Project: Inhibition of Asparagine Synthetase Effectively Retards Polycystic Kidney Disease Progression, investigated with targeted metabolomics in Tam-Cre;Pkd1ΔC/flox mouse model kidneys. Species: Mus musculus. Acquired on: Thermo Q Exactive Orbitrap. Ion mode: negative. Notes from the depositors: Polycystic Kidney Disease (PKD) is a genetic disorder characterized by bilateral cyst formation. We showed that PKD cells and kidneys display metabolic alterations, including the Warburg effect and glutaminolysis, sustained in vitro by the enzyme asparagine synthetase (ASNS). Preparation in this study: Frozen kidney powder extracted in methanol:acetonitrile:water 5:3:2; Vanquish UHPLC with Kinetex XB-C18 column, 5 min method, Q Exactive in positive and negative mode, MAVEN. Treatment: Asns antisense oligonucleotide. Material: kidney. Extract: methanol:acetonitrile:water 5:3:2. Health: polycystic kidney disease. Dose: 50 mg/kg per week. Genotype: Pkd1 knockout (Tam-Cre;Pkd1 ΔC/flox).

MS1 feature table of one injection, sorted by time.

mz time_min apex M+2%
319.231 2.16 1.1e5 -
565.396 2.16 9.4e4 -
814.560 2.16 9.2e4 -
455.267 2.16 8.8e4 -
638.277 2.16 7.9e4 -
652.383 2.16 7.5e4 -
611.329 2.16 6.4e4 -
369.265 2.16 6.1e4 -
383.175 2.17 6.0e5 -
96.167 2.17 2.0e5 -
631.516 2.17 1.9e5 -
523.295 2.17 1.6e5 -
541.305 2.17 1.3e5 -
305.186 2.17 8.8e4 -
97.041 2.17 8.5e4 -
327.181 2.17 8.4e4 -
355.249 2.17 7.7e4 -
159.066 2.17 7.1e4 -
136.893 2.17 5.9e4 -
199.134 2.17 5.3e4 -
403.325 2.17 3.5e5 -
585.492 2.17 1.1e5 -
593.390 2.17 9.3e4 -
203.108 2.17 9.2e4 -
319.177 2.17 7.2e4 -
429.180 2.18 5.5e5 -
366.163 2.18 3.6e5 -
389.273 2.18 3.5e5 -
966.430 2.18 2.9e5 -
965.428 2.18 2.8e5 -
653.358 2.18 2.7e5 -
509.261 2.18 2.5e5 -
419.283 2.18 2.4e5 -
293.176 2.18 2.2e5 -
412.171 2.18 2.1e5 -
307.078 2.18 1.7e5 -
339.236 2.18 1.5e5 -
96.391 2.18 1.4e5 -
93.824 2.18 8.4e4 -
390.294 2.18 8.4e4 -
447.172 2.18 7.8e4 -
574.451 2.18 3.7e5 -
253.181 2.18 1.4e5 -
618.479 2.18 1.3e5 -
315.197 2.18 9.5e4 -
406.307 2.18 8.5e4 -
367.198 2.18 6.6e4 -
194.082 2.19 5.7e5 -
421.299 2.19 2.1e5 -
381.195 2.19 2.1e5 -
297.171 2.19 2.0e5 -
435.278 2.19 1.7e5 -
308.198 2.19 1.7e5 -
268.947 2.19 1.4e5 -
160.936 2.19 6.6e4 -
598.370 2.19 6.0e4 -
377.299 2.19 5.1e5 -
446.170 2.19 4.4e5 -
778.514 2.19 4.3e5 -
535.403 2.19 2.5e5 -
354.203 2.19 1.7e5 -
413.166 2.19 1.5e5 -
654.360 2.19 1.2e5 -
137.892 2.19 1.0e5 -
515.235 2.19 9.1e4 -
587.238 2.19 7.2e4 -
587.339 2.19 5.8e4 -
358.250 2.19 5.4e4 -
791.487 2.20 6.0e5 -
327.218 2.20 2.5e5 -
227.165 2.20 1.8e5 -
93.501 2.20 1.7e5 -
267.197 2.20 1.4e5 -
467.232 2.20 1.2e5 -
687.578 2.20 1.2e5 -
421.263 2.20 1.2e5 -
404.328 2.20 1.0e5 -
384.177 2.20 9.6e4 -
641.091 2.20 8.8e4 -
387.275 2.20 8.7e4 -
345.283 2.20 7.5e4 -
525.434 2.20 4.2e5 -
405.304 2.20 3.2e5 -
501.344 2.20 2.0e5 -
343.267 2.20 1.6e5 -
547.422 2.20 1.3e5 -
343.249 2.20 1.1e5 -
677.449 2.20 1.0e5 -
489.147 2.20 7.5e4 -
368.226 2.20 7.5e4 -
617.482 2.20 3.3e5 -
417.268 2.20 2.5e5 -
404.292 2.20 2.1e5 -
579.357 2.20 1.7e5 -
779.590 2.20 1.5e5 -
408.269 2.20 1.4e5 -
119.035 2.20 1.3e5 -
253.144 2.20 1.1e5 -
309.207 2.20 1.1e5 -
241.217 2.20 1.0e5 -
613.400 2.20 6.0e4 -
430.871 2.21 5.4e5 -
311.223 2.21 4.0e5 -
426.877 2.21 3.9e5 -
432.868 2.21 2.5e5 -
318.905 2.21 2.1e5 -
385.260 2.21 1.5e5 -
316.908 2.21 1.5e5 -
597.368 2.21 1.5e5 -
536.406 2.21 1.5e5 -
472.882 2.21 8.5e4 -
99.020 2.21 6.2e4 -
90.834 2.21 6.5e5 -
225.150 2.21 3.6e5 -
269.212 2.21 3.5e5 -
488.895 2.21 2.9e5 -
490.892 2.21 1.8e5 -
363.185 2.21 1.2e5 -
270.216 2.21 1.1e5 -
433.263 2.21 6.8e4 -
96.391 2.22 4.2e5 -
450.297 2.22 3.3e5 -
427.182 2.22 2.6e5 -
917.427 2.22 1.8e5 -
284.268 2.22 1.4e5 -
967.443 2.22 1.1e5 -
297.280 2.22 9.6e4 -
348.203 2.22 8.1e4 -
445.192 2.22 7.9e4 -
90.946 2.22 4.6e5 -
96.503 2.22 4.2e5 -
315.254 2.22 3.7e5 -
451.291 2.22 2.9e5 -
419.152 2.22 2.8e5 -
563.381 2.22 2.4e5 -
838.560 2.22 2.1e5 -
299.223 2.22 2.0e5 -
136.863 2.22 1.8e5 -
405.286 2.22 1.6e5 -
618.485 2.22 1.6e5 -
521.387 2.22 1.5e5 -
457.211 2.22 1.3e5 -
407.283 2.22 1.2e5 -
146.035 2.22 1.0e5 -
467.276 2.22 8.0e4 -
93.824 2.22 7.7e4 -
569.282 2.22 7.1e4 -
813.540 2.22 6.8e4 -
438.253 2.22 6.6e4 -
99.045 2.22 6.5e4 -
199.170 2.22 5.3e4 -
587.471 2.23 4.6e5 16
611.402 2.23 4.4e5 -
535.413 2.23 2.7e5 -
183.139 2.23 1.9e5 -
474.388 2.23 1.9e5 -
412.172 2.23 1.6e5 -
91.305 2.23 8.1e4 -
425.176 2.23 7.5e4 -
385.253 2.23 6.8e4 -
385.154 2.23 6.4e4 -
76.300 2.23 5.9e4 -
187.098 2.23 5.9e4 -
425.195 2.23 5.6e4 -
314.077 2.23 6.5e5 -
91.022 2.23 6.2e5 -
315.075 2.23 4.4e5 -
297.047 2.23 3.7e5 -
97.328 2.23 2.9e5 -
322.216 2.23 2.1e5 -
378.294 2.23 2.1e5 -
329.234 2.23 1.2e5 -
165.041 2.23 1.2e5 -
315.196 2.23 9.8e4 -
90.059 2.23 9.2e4 -
443.178 2.23 7.3e4 -
249.150 2.24 3.7e5 -
88.167 2.24 2.7e5 -
507.304 2.24 2.2e5 -
93.725 2.24 2.0e5 -
563.450 2.24 1.8e5 -
846.615 2.24 1.6e5 -
88.279 2.24 1.3e5 -
455.268 2.24 1.2e5 -
189.165 2.24 1.2e5 -
461.349 2.24 1.2e5 -
129.019 2.24 1.1e5 -
93.836 2.24 9.1e4 -
97.579 2.24 7.9e4 -
825.584 2.24 6.8e4 -
473.385 2.24 6.1e5 -
611.037 2.24 5.0e5 -
835.532 2.24 2.6e5 -
325.239 2.24 1.8e5 -
855.503 2.24 1.6e5 -
783.501 2.24 1.4e5 -
373.045 2.24 1.3e5 -
369.158 2.24 8.4e4 -
361.278 2.24 2.2e5 -
387.061 2.24 1.7e5 -
387.294 2.24 1.3e5 -
393.313 2.24 1.3e5 -
471.264 2.24 1.1e5 -
760.513 2.24 1.0e5 -
428.185 2.24 8.3e4 -
833.512 2.24 8.2e4 -
579.412 2.25 1.5e5 -
161.046 2.25 1.1e5 -
724.485 2.25 9.2e4 -
417.172 2.25 7.0e4 -
243.197 2.25 3.9e5 -
645.532 2.25 3.9e5 -
786.529 2.25 3.0e5 -
537.311 2.25 2.0e5 -
742.539 2.25 1.9e5 -
643.477 2.25 1.6e5 -
159.939 2.25 1.6e5 -
831.503 2.25 1.5e5 -
123.902 2.25 1.3e5 -
114.020 2.25 9.5e4 -
341.197 2.25 8.9e4 -
127.040 2.25 8.4e4 -
276.030 2.25 6.3e4 -
577.433 2.25 5.8e4 -
750.544 2.26 6.2e5 -
134.865 2.26 4.3e5 -
740.524 2.26 2.7e5 -
748.528 2.26 2.5e5 -
388.155 2.26 1.8e5 -
469.292 2.26 1.4e5 -
99.020 2.26 9.0e4 -
112.988 2.26 7.3e4 -
96.615 2.26 1.6e5 -
806.498 2.26 1.5e5 -
723.498 2.26 1.2e5 -
122.976 2.26 1.1e5 -
351.210 2.26 8.4e4 -
131.035 2.26 7.8e4 -
723.479 2.26 7.8e4 -
91.058 2.27 6.4e5 -
302.234 2.27 3.6e5 -
201.957 2.27 1.9e5 -
375.278 2.27 1.7e5 -
330.292 2.27 1.0e5 -
902.521 2.27 7.3e4 -
85.171 2.27 6.9e4 -
199.098 2.27 6.4e4 -
287.223 2.27 9.0e4 -
213.077 2.27 7.1e4 -
715.511 2.27 6.2e4 -
470.261 2.28 4.3e5 -
325.079 2.28 3.4e5 -
327.254 2.28 2.8e5 -
85.612 2.28 2.5e5 -
788.545 2.28 2.3e5 -
454.274 2.28 2.2e5 -
774.543 2.28 2.1e5 -
295.228 2.28 1.8e5 -
425.364 2.28 1.6e5 -
725.996 2.28 1.4e5 -
724.988 2.28 1.2e5 -
199.007 2.28 9.8e4 -
713.494 2.28 9.7e4 -
339.254 2.28 5.9e4 -
91.170 2.28 6.3e5 -
790.539 2.28 3.6e5 -
812.535 2.28 3.1e5 -
743.523 2.28 1.9e5 -
340.203 2.28 1.5e5 -
386.274 2.28 1.4e5 -
293.179 2.28 1.3e5 -
204.881 2.28 1.2e5 -
96.727 2.28 7.4e4 -
145.051 2.28 7.2e4 -
919.444 2.29 1.9e5 -
714.508 2.29 1.2e5 -
839.564 2.29 1.0e5 -
737.495 2.29 1.0e5 -
592.364 2.29 8.6e4 -
778.502 2.29 8.0e4 -
112.955 2.29 2.4e5 -
399.275 2.29 2.0e5 -
421.148 2.29 1.4e5 -
261.985 2.29 9.7e4 -
287.114 2.29 9.2e4 -
160.937 2.29 8.6e4 -
291.200 2.29 7.6e4 -
390.295 2.29 7.5e4 -
378.301 2.29 6.7e4 -
758.477 2.29 2.9e5 -
136.863 2.29 2.3e5 -
860.593 2.29 2.0e5 -
599.508 2.29 1.4e5 -
248.582 2.29 1.3e5 -
467.232 2.29 1.1e5 -
95.952 2.29 9.0e4 -
511.369 2.29 6.2e4 -
507.191 2.29 6.2e4 -
97.947 2.30 2.7e5 -
765.507 2.30 1.4e5 -
98.059 2.30 1.2e5 -
277.184 2.30 9.9e4 -
93.949 2.30 7.3e4 -
749.532 2.30 1.7e5 -
761.534 2.30 1.2e5 -
309.174 2.30 1.1e5 -
752.551 2.30 9.8e4 -
430.215 2.30 9.0e4 -
424.273 2.30 8.5e4 -
313.165 2.30 8.4e4 -
151.040 2.30 8.2e4 -
166.994 2.31 3.7e5 -
197.155 2.31 2.3e5 -
130.944 2.31 1.1e5 -
293.212 2.31 8.0e4 -
393.287 2.31 6.8e4 -
65.015 2.31 6.6e4 -
119.933 2.31 7.5e4 -
872.553 2.32 4.7e5 -
469.283 2.32 2.7e5 -
71.014 2.32 1.6e5 -
561.438 2.32 1.4e5 -
160.937 2.32 1.1e5 -
723.980 2.32 8.6e4 -
687.578 2.32 8.6e4 -
339.236 2.32 8.1e4 -
406.307 2.32 8.1e4 -
589.469 2.32 7.9e4 -
145.965 2.32 6.4e4 -
174.049 2.32 6.4e4 -
173.082 2.32 6.1e4 -
725.493 2.32 9.1e4 -
365.233 2.32 8.0e4 -
229.108 2.32 6.3e4 -
99.009 2.32 5.9e4 -
734.477 2.33 6.2e5 -
88.391 2.33 1.6e5 -
248.080 2.33 3.9e5 -
329.288 2.33 3.5e5 -
392.317 2.33 2.9e5 -
611.384 2.33 2.7e5 -
527.253 2.33 9.8e4 -
390.294 2.33 9.2e4 -
229.072 2.33 7.3e4 -
143.035 2.33 7.2e4 -
404.328 2.33 6.6e4 -
827.563 2.33 5.7e4 -
761.496 2.33 1.5e5 -
659.547 2.33 1.1e5 -
379.244 2.33 8.8e4 -
311.296 2.33 7.4e4 -
299.259 2.33 7.4e4 -
425.176 2.33 6.7e4 -
487.419 2.33 5.7e4 -
491.359 2.34 4.9e5 -
541.375 2.34 3.6e5 -
186.158 2.34 2.7e5 -
191.181 2.34 1.9e5 -
627.539 2.34 9.2e4 -
66.010 2.34 9.1e4 -
603.448 2.34 6.5e4 -
389.326 2.34 5.8e5 -
533.352 2.34 3.9e5 -
426.187 2.34 3.4e5 -
326.188 2.34 3.2e5 -
97.328 2.34 3.0e5 -
445.239 2.34 2.7e5 -
525.201 2.34 2.3e5 -
614.358 2.34 1.6e5 -
401.141 2.34 1.4e5 -
611.329 2.34 1.2e5 -
389.342 2.34 1.1e5 -
481.302 2.34 1.0e5 -
345.168 2.34 9.7e4 -
901.545 2.34 8.6e4 -
704.569 2.34 8.1e4 -
533.420 2.34 6.8e4 -
866.465 2.34 6.7e4 -
575.417 2.34 6.5e4 -
143.108 2.34 6.4e4 -
187.098 2.34 6.3e4 -
136.893 2.34 6.3e4 -
678.552 2.34 6.3e4 -
593.388 2.34 6.0e4 -
588.341 2.35 8.0e4 -
243.124 2.35 6.5e4 -
74.025 2.35 6.2e4 -
301.129 2.35 6.0e4 -
241.108 2.35 5.5e4 -
285.244 2.35 2.0e5 -
798.527 2.35 1.3e5 -
241.072 2.35 1.2e5 -
612.386 2.35 1.1e5 -
330.292 2.35 9.2e4 -
242.176 2.35 7.7e4 -
389.254 2.35 7.6e4 -
852.576 2.35 6.1e4 -
860.527 2.36 3.6e5 -
392.284 2.36 2.6e5 -
568.982 2.36 2.3e5 -
